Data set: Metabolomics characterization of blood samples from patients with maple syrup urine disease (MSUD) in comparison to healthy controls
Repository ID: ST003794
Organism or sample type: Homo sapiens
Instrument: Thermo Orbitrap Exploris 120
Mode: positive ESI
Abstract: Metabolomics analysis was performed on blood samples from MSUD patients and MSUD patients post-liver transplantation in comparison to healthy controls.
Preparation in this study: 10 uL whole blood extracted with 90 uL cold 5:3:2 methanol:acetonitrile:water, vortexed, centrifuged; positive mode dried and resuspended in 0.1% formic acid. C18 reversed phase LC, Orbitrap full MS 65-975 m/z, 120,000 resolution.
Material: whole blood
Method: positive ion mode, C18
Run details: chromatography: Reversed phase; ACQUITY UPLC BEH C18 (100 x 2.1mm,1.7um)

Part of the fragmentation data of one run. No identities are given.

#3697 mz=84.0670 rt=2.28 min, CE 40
56.0502=11.1
56.0583=3.6
63.0230=37.4
72.0283=100.0

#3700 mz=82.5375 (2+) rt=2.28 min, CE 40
55.0548=8.2
62.0243=41.7
62.5249=7.0
63.0229=6.1
71.0295=100.0
71.5301=18.2
72.0282=13.4
80.0348=3.8
100.0245=11.0

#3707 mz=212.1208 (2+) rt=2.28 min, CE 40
50.9139=6.0
69.0703=12.3
70.0655=100.0
86.0967=46.3
97.9392=6.0
110.0241=12.9
110.0712=64.7
122.0711=10.2
132.5774=11.6
165.1251=7.0
166.0854=12.2
167.0930=16.6
178.0632=7.3
191.6470=6.0
195.0873=18.9
212.1239=5.9
292.1439=8.7
326.1870=10.5

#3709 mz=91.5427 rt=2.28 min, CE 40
56.9653=8.3
62.0243=3.6
65.0389=26.7
71.0295=7.8
72.9377=17.6
73.0473=100.0
74.0471=5.0
82.0141=10.7

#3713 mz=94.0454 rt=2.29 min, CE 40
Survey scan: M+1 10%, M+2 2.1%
62.0243=36.3
63.0231=5.1
67.0545=4.5
71.0295=100.0
72.0282=14.1
80.0348=3.9
82.0145=5.5

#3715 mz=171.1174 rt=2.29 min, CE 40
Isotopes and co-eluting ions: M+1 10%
69.9832=3.2
70.9801=3.3
87.9940=3.9
88.9903=4.6
106.0046=4.0
107.0009=3.5
124.1059=15.8
125.1121=100.0
126.1154=7.9
171.1173=5.4

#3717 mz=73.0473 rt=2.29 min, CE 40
53.0391=4.1
55.0548=90.3
56.0500=8.8
56.0581=7.4
57.0337=3.5
58.0417=3.7
61.0108=17.1
62.0243=29.0
62.0310=3.9
62.5247=3.7
62.9903=5.1
71.0296=100.0
71.5303=13.0
73.0473=81.8

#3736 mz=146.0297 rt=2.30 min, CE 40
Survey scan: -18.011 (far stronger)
68.9824=40.0
84.0814=72.4
86.9927=44.4
90.0324=32.8
91.0542=82.1
105.0029=53.8
119.0487=100.0

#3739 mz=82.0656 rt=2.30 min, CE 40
55.0548=6.9
62.0243=43.5
71.0295=100.0
80.0347=3.5

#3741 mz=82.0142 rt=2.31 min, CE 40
55.0548=7.1
62.0243=48.8
71.0295=100.0
80.0348=4.0
82.0141=13.1

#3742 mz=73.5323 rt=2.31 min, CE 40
53.0392=4.3
55.0548=84.7
56.0502=10.5
56.0580=6.9
57.0345=5.7
61.0110=17.7
62.0243=39.1
62.5250=5.1
62.9901=3.7
63.0232=5.2
71.0296=100.0
71.5301=17.5
72.0285=11.4

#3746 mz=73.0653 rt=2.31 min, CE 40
55.0184=4.5
55.0547=97.0
56.0501=7.9
56.0581=5.3
57.0341=5.1
61.0109=19.4
62.0243=39.9
62.9901=5.3
71.0295=100.0
71.5299=13.9
73.0651=41.5

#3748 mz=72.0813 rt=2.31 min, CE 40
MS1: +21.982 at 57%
53.0390=4.5
55.0181=3.9
55.0548=100.0
57.0579=13.6
61.0109=9.7
62.5252=3.4
72.0812=61.4

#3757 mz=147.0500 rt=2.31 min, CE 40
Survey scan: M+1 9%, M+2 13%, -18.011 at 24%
64.9168=48.6
84.0447=88.4
86.9924=54.6
91.0549=100.0
119.0495=92.8

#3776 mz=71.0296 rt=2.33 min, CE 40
53.0027=4.8
55.0183=3.8
55.0548=100.0
56.0503=4.8
57.0578=27.4
62.0244=23.5
63.0228=4.6
71.0295=74.8

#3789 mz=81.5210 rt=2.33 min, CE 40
62.0243=44.8
71.0295=100.0
79.0546=5.9

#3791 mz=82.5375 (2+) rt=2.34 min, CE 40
55.0547=6.9
62.0243=42.6
62.5250=7.5
63.0230=5.3
71.0295=100.0
71.5302=18.2
72.0282=14.0
80.0347=3.9
100.0245=10.5

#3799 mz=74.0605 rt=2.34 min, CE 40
56.0500=4.9
56.0580=2.1
56.9653=3.4
57.0341=5.6
58.0292=1.6
62.0243=20.4
62.5250=3.2
63.0228=2.6
71.0295=44.4
71.5301=11.6
72.0282=8.0
74.0604=100.0

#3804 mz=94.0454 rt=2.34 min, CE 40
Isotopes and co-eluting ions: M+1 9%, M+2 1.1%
62.0243=33.6
63.0231=4.5
67.0547=4.0
71.0295=100.0
72.0283=13.8
80.0347=3.9
82.0143=5.6

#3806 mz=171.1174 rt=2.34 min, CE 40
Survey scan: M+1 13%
69.9835=4.6
70.9803=3.8
87.9941=6.5
88.9908=5.8
106.0044=4.8
107.0012=4.2
107.0790=3.2
124.1057=17.0
125.1121=100.0
126.1151=7.7
129.0210=3.6
130.0160=3.6
171.1176=5.9

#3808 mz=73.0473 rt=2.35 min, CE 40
53.0391=4.5
55.0183=4.4
55.0548=84.9
56.0499=7.3
56.0582=6.9
57.0341=4.8
61.0110=19.0
62.0243=45.1
62.5245=4.1
62.9903=6.7
71.0295=100.0
71.5301=9.6
73.0472=79.7

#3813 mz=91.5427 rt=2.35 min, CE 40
56.9651=8.9
65.0326=4.4
65.0390=26.8
71.0295=13.6
72.9376=18.1
73.0472=100.0
74.0484=5.1
80.0360=6.3
82.0141=15.8

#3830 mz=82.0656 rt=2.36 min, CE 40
55.0548=5.8
62.0243=42.3
71.0295=100.0
80.0349=3.4

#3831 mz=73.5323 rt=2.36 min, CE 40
55.0548=73.3
56.0501=8.9
56.0581=6.6
57.0339=5.0
61.0108=14.6
62.0243=42.0
62.5250=4.3
63.0229=3.6
71.0295=100.0
71.5300=17.1
72.0279=10.2

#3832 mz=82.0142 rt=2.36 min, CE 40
55.0548=6.2
62.0243=50.1
71.0295=100.0
80.0347=3.5
82.0141=12.6

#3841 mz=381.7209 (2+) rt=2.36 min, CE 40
70.0654=21.5
71.0606=5.5
115.0863=7.0
120.0812=36.2
174.5876=5.1
192.2735=5.5
194.4436=4.9
201.6200=4.6
303.0699=4.7
311.3970=5.4
373.2071=20.2
373.7077=12.0
381.7199=100.0

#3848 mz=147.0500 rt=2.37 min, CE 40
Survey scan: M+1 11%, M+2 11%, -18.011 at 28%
84.0446=100.0
91.0542=68.6
119.0502=76.2
130.0843=50.1

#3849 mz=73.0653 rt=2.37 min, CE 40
55.0548=76.9
56.0499=7.1
56.0580=9.1
57.0338=3.4
58.0421=4.5
61.0109=16.5
62.0243=48.0
62.5247=4.5
62.9898=4.8
71.0295=100.0
71.5304=13.4
73.0652=32.3

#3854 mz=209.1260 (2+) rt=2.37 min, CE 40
69.0704=16.1
70.0657=82.1
71.3591=13.3
72.0812=41.6
84.0455=69.4
84.0808=21.4
86.0967=100.0
88.0757=24.8
96.0811=22.6
106.0871=25.4
112.0866=30.8
129.1016=38.1
139.3517=11.2
147.1131=21.6
149.0231=29.0
181.0965=14.6
240.1456=21.8
268.1432=32.6
288.2035=25.7

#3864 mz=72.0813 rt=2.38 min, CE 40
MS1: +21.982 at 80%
53.0389=4.3
55.0186=3.2
55.0548=100.0
57.0578=15.8
61.0111=8.7
72.0812=65.5

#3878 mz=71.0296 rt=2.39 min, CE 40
53.0024=3.3
53.0392=4.7
55.0548=100.0
55.9287=3.7
56.0501=4.3
56.9474=3.2
57.0579=21.1
58.9988=4.1
62.0244=27.3
62.5250=5.4
63.0226=4.5
65.4512=3.1
71.0295=83.6

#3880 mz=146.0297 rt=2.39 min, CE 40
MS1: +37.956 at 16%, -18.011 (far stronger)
63.8997=41.9
68.9824=79.3
91.0546=100.0
114.0743=41.5
118.0401=57.6
119.0850=72.4

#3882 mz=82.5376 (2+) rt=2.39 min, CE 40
55.0548=7.1
62.0243=45.4
62.5250=8.3
63.0230=5.7
71.0296=100.0
71.5301=18.4
72.0282=14.6
80.0347=3.1
100.0245=11.0

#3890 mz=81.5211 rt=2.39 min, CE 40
62.0243=47.7
71.0296=100.0
79.0546=5.9

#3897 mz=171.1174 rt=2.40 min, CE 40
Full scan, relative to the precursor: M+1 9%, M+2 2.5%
69.9835=5.3
70.9802=4.4
86.9929=3.6
87.9941=7.5
88.9905=6.7
106.0045=6.3
107.0006=4.5
124.1057=16.3
125.1120=100.0
126.1151=7.3
129.0207=4.1
130.0168=4.8
171.1184=4.5

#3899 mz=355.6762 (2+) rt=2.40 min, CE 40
70.0656=100.0
73.0472=29.5
74.0601=12.1
84.0814=8.8
86.0966=6.7
91.0572=16.7
110.0712=82.6
116.0712=6.1
136.0610=31.7
141.1018=16.4
166.0615=8.3
169.0960=9.8
234.1245=7.6
239.1131=9.0
251.1500=16.4
282.6435=9.8
285.0096=17.3
311.1522=8.8
320.1583=65.0
320.6606=19.3
355.6757=17.6
411.1623=6.8

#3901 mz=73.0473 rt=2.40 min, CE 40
55.0548=67.4
56.0500=7.8
56.0583=6.9
61.0110=11.1
62.0243=40.7
62.5249=3.4
62.9903=3.7
71.0295=100.0
71.5300=12.3
73.0472=61.4

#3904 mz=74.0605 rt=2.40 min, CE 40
56.0500=4.4
56.0579=1.9
56.9652=2.7
57.0340=4.7
62.0242=19.9
62.5252=2.8
63.0230=3.5
71.0296=48.7
71.5301=7.7
72.0282=9.7
74.0604=100.0

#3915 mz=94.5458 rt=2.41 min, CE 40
62.0243=38.9
63.0229=7.6
67.0545=4.4
71.0295=100.0
72.0283=17.0
80.0346=4.3
82.0141=6.5

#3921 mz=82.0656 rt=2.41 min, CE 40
55.0548=6.3
62.0243=42.3
71.0295=100.0
80.0348=4.5

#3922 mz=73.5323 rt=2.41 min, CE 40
53.0392=3.7
55.0186=3.0
55.0547=73.3
56.0501=9.5
56.0579=7.6
57.0339=4.9
61.0108=15.2
62.0243=40.2
62.5247=5.7
62.9902=3.1
71.0295=100.0
71.5301=16.5
72.0285=12.8

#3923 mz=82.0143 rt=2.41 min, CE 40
55.0548=6.1
62.0243=49.9
71.0295=100.0
80.0348=3.1
82.0142=12.3

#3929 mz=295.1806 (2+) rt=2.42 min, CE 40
55.0549=9.3
56.0498=7.3
60.0450=14.7
70.0658=34.2
72.0812=93.1
73.0843=8.6
84.0451=8.5
84.0809=39.8
86.0971=25.7
88.0395=14.8
120.0812=35.2
127.0861=12.5
129.1017=16.0
130.0862=14.6
142.0862=20.3
159.1138=30.0
187.1070=100.0
188.1131=5.9
189.1590=11.7
215.1017=14.9
375.2590=83.2
376.2637=21.1

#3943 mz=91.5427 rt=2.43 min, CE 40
56.9652=6.3
65.0391=31.3
71.0296=12.8
72.9371=15.1
73.0472=100.0
74.0471=8.3
80.0350=4.5
82.0141=23.1

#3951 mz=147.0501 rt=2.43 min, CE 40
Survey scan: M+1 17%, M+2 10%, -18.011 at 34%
84.0442=100.0
86.9932=54.0
91.0549=93.5
105.0042=56.5
129.8994=69.8
130.0454=67.5

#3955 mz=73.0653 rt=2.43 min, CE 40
55.0184=3.1
55.0548=79.2
56.0501=8.0
56.0581=5.8
58.0418=3.5
61.0110=16.6
62.0244=32.4
62.5251=3.7
62.9906=5.0
71.0296=100.0
71.5302=11.4
73.0654=32.2

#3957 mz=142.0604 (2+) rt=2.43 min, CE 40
55.0184=84.3
55.0550=12.1
56.9427=53.4
58.0662=12.2
58.9984=12.8
72.9378=22.6
82.0138=12.7
95.0493=14.0
97.9691=18.0
100.0255=13.1
101.5498=11.7
110.5554=11.7
112.5428=16.4
113.9638=100.0
117.0399=14.0
119.9873=14.4
121.5475=41.7
130.5530=38.1
131.0544=21.3
158.0661=18.0
170.0671=21.9
188.0769=35.9

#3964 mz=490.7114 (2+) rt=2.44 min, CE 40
70.0656=17.2
86.0967=6.1
87.0554=4.9
88.0391=4.6
115.0869=5.5
120.0808=100.0
121.0844=7.4
127.0501=5.2
133.0607=15.6
173.0550=5.6
177.1020=65.3
177.1367=4.2
178.1048=7.1
201.1240=5.2
205.0965=18.1
227.1148=4.2
462.1992=4.4
481.7111=4.6
482.2090=4.0
490.7126=11.0
604.2690=4.4
776.3315=11.1

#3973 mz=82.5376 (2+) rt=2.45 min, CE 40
55.0548=9.5
62.0243=43.9
62.5250=7.8
63.0230=5.5
71.0295=100.0
71.5302=17.8
72.0282=12.2
80.0348=3.9
100.0245=11.8

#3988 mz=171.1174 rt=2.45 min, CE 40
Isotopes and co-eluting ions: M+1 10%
69.9833=6.6
70.9801=5.3
86.9930=3.8
87.9936=8.0
88.9903=8.2
105.0030=3.4
106.0044=7.8
107.0003=6.3
107.0791=3.3
124.1060=17.0
125.1120=100.0
126.1152=7.9
129.0205=5.3
130.0166=5.4
171.1169=5.0

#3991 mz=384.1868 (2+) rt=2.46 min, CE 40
70.0656=98.2
72.0816=5.6
74.0607=11.0
84.0813=6.7
86.0967=8.9
101.0712=57.6
110.0714=85.7
129.0657=25.5
136.0616=6.9
166.0627=7.0
183.1484=5.2
239.1139=5.5
251.1516=11.2
252.0745=20.5
282.6395=15.6
311.1489=13.5
311.6538=6.4
320.1577=100.0
320.6592=32.1
321.1631=7.4
348.2022=6.0
429.1710=4.7

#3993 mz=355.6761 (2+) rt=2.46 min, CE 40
70.0656=100.0
72.0814=8.3
73.0473=51.8
84.0813=15.6
86.0967=13.0
91.0577=24.0
110.0714=60.3
136.0614=87.8
141.1020=11.6
169.0989=8.0
191.0653=7.4
214.2142=13.5
223.1555=7.2
249.1871=7.5
251.1518=13.7
268.9784=9.7
282.6378=7.2
285.0103=27.7
303.0444=13.0
320.1562=41.2
320.6595=11.8
461.0280=9.9

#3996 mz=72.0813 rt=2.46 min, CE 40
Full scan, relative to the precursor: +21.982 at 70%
53.0391=3.8
55.0183=3.5
55.0548=100.0
57.0579=12.7
61.0110=10.0
72.0812=59.4

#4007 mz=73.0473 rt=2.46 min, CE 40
53.0389=3.8
55.0182=3.2
55.0548=67.3
56.0498=6.8
56.0578=5.5
57.0340=3.1
58.0417=3.6
61.0110=15.8
62.0243=36.4
62.5246=4.5
62.9899=5.2
71.0295=100.0
71.5303=13.8
73.0473=73.2

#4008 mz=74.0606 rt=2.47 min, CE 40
56.0500=5.4
56.9653=2.0
57.0340=5.8
62.0243=21.6
62.5247=3.8
63.0229=2.8
71.0295=57.0
71.5303=11.0
72.0281=7.9
74.0604=100.0

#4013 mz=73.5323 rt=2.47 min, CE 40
55.0548=66.9
56.0500=8.6
56.0583=6.4
57.0342=4.9
61.0111=15.4
62.0243=39.1
62.5250=5.2
62.9900=6.0
63.0232=3.7
71.0296=100.0
71.5304=16.6
72.0281=11.6

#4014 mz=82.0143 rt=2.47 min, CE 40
55.0548=8.6
62.0243=50.1
71.0296=100.0
80.0348=4.3
82.0142=12.8

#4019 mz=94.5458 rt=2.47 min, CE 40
62.0243=43.4
63.0230=7.4
67.0548=4.2
71.0295=100.0
72.0283=16.2
80.0347=4.6
82.0140=7.2

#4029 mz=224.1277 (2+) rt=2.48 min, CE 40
58.0658=11.4
60.0811=5.7
69.0702=2.1
70.0654=5.7
79.0548=12.5
84.0808=5.1
86.0968=2.8
91.0536=9.0
93.0702=39.6
94.0731=3.7
103.0542=2.4
119.0495=4.5
120.0806=19.0
121.0644=17.3
121.0838=17.4
129.1019=3.4
165.0543=41.1
166.0582=4.3
218.9845=2.1
224.1278=100.0
226.0422=7.3
227.0352=2.5

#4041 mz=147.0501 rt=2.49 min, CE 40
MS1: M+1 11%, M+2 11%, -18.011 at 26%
68.0822=37.6
84.0445=61.1
86.9928=100.0
91.0550=36.8
105.0037=54.0
119.0499=43.7

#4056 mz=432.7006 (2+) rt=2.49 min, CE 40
70.0292=30.3
70.0658=57.6
84.0810=10.5
86.0969=26.4
87.0556=28.0
88.0398=100.0
115.0859=15.3
120.0808=89.0
133.0604=49.2
143.0447=15.9
155.0814=11.5
185.0550=38.3
195.0397=13.6
202.0825=16.5
212.0651=11.9
213.0496=19.5
230.0767=67.2
318.1679=15.8
424.1837=12.3
471.2266=12.7
488.2570=39.3
635.3265=17.8

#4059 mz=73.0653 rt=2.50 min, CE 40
53.0393=4.7
55.0183=4.5
55.0548=68.3
56.0501=9.5
56.0581=5.9
57.0343=4.4
61.0108=18.8
62.0243=39.0
62.5251=4.4
62.9902=5.7
71.0295=100.0
71.5304=15.0
73.0653=32.8

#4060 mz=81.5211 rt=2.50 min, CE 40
62.0243=45.4
71.0295=100.0
79.0546=8.8
